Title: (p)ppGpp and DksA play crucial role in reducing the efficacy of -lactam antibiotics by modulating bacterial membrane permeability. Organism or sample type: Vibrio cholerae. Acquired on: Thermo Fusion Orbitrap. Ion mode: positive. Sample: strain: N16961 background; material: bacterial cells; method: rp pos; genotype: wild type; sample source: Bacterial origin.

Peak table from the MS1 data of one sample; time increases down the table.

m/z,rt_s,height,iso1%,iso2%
131.9615,704,1.8e4,-,-
154.9647,704,1.7e4,-,-
388.3422,704,1.6e4,-,-
672.5256,704,1.5e4,-,-
134.0379,704,1.3e4,-,-
181.0496,704,1.2e4,-,-
183.0998,704,9.3e3,-,-
481.3125,704,7.5e3,-,-
628.4995,706,2.2e4,-,-
194.9998,706,2.0e4,-,-
358.7124,706,1.7e4,-,-
634.4083,706,1.4e4,-,-
233.0768,706,1.3e4,-,-
612.5048,706,1.3e4,-,-
343.1315,706,1.2e4,-,-
203.0591,706,9.6e3,-,-
121.9883,706,9.5e3,-,-
540.4471,708,4.6e4,35,-
584.4732,708,3.5e4,-,-
545.4026,708,2.7e4,-,-
369.2977,708,2.6e4,-,-
589.4288,708,2.2e4,-,-
247.2057,708,1.8e4,-,-
633.4549,708,1.5e4,-,-
479.3938,708,1.4e4,-,-
364.8539,708,1.4e4,-,-
207.0628,708,1.2e4,-,-
401.1670,708,1.2e4,-,-
152.9472,708,1.2e4,-,-
369.2313,708,9.5e3,-,-
496.4208,709,4.3e4,-,-
501.3763,709,3.6e4,-,-
413.3238,709,3.6e4,-,-
452.3947,709,3.3e4,-,-
408.3685,709,2.5e4,-,-
391.3419,709,1.9e4,-,-
523.4721,709,1.8e4,-,-
136.9542,709,1.6e4,-,-
81.0172,709,1.5e4,-,-
179.0225,709,1.3e4,-,-
173.0785,709,1.1e4,-,-
161.9696,709,1.1e4,-,-
85.9632,709,1.0e4,-,-
216.1288,709,9.3e3,-,-
185.0806,709,9.2e3,-,-
117.9893,711,4.8e4,-,-
168.9804,711,4.4e4,-,-
255.0588,711,4.4e4,-,-
134.9587,711,3.7e4,-,-
435.3682,711,1.9e4,-,-
237.1823,711,1.6e4,-,-
467.4094,711,1.5e4,-,-
214.9176,711,8.0e3,-,-
158.0125,713,2.5e4,-,-
301.1327,713,2.5e4,-,-
180.9842,713,2.4e4,-,-
455.4171,713,2.2e4,107,-
153.0071,713,2.1e4,-,-
144.9809,713,1.7e4,-,-
141.0910,713,1.4e4,-,-
142.9184,713,1.2e4,-,-
141.0312,713,1.1e4,-,-
192.8452,713,1.0e4,-,-
198.0373,713,1.0e4,-,-
333.2416,713,1.0e4,-,-
198.0438,713,9.8e3,-,-
120.0268,713,9.8e3,-,-
313.1987,713,9.3e3,-,-
171.1011,713,8.6e3,-,-
342.0655,715,4.5e4,-,-
393.2976,715,4.5e4,24,-
120.9788,715,4.4e4,-,-
359.2104,715,2.7e4,-,-
478.3681,715,2.2e4,-,-
153.0051,715,2.2e4,-,-
105.0398,715,2.1e4,-,-
277.0959,715,2.1e4,-,-
246.9439,715,2.1e4,-,-
236.9151,715,1.9e4,-,-
219.0540,715,1.7e4,-,-
206.1023,715,1.7e4,-,-
302.1445,715,1.3e4,-,-
371.1743,715,1.2e4,-,-
524.3713,715,8.3e3,-,-
167.0227,716,2.5e4,-,-
71.9520,716,2.4e4,-,-
143.9969,716,2.4e4,-,-
136.0044,716,2.3e4,-,-
181.0020,716,1.8e4,-,-
197.0178,716,1.6e4,-,-
185.0807,716,1.4e4,-,-
121.9887,716,1.3e4,-,-
137.0296,716,1.1e4,-,-
142.0350,716,1.0e4,-,-
247.0854,716,9.9e3,-,-
190.8482,716,9.6e3,-,-
174.9445,716,9.1e3,-,-
175.0278,716,8.8e3,-,-
144.1020,716,8.8e3,-,-
70.9806,718,4.8e4,-,-
